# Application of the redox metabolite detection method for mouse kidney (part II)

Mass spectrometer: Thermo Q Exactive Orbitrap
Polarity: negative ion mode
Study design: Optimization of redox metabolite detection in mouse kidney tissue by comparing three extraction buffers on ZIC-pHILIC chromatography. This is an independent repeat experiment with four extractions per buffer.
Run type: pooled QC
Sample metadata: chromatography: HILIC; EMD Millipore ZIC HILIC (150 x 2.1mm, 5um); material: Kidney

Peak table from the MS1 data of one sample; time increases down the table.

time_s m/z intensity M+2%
687 111.009 2.3e5 -
687 361.019 1.5e5 -
687 356.388 1.4e5 -
687 241.070 1.0e5 -
687 413.034 9.3e4 -
687 279.016 8.5e4 -
687 347.069 8.1e4 -
688 535.084 4.5e5 -
689 261.073 2.3e5 -
689 285.024 1.6e5 -
689 505.108 8.9e4 -
689 295.108 8.5e4 -
689 433.104 8.2e4 -
691 632.100 2.1e5 11
691 304.079 1.9e5 -
691 407.065 1.3e5 -
691 188.020 1.3e5 -
691 249.150 1.1e5 -
691 383.001 8.7e4 -
691 247.057 8.6e4 -
691 126.020 8.0e4 -
691 127.999 7.9e4 -
692 290.099 3.8e5 -
692 348.105 8.8e4 -
693 205.035 7.7e5 -
693 403.113 2.4e5 -
693 331.070 1.2e5 -
693 102.056 1.2e5 -
693 221.030 1.1e5 -
693 158.944 9.9e4 -
695 278.016 3.3e5 -
695 353.005 2.6e5 -
695 189.088 2.0e5 -
697 89.991 2.3e5 -
697 296.026 2.1e5 -
697 260.125 1.3e5 -
700 200.965 5.6e5 -
700 321.131 2.0e5 -
700 188.940 8.2e4 -
701 353.037 9.5e4 -
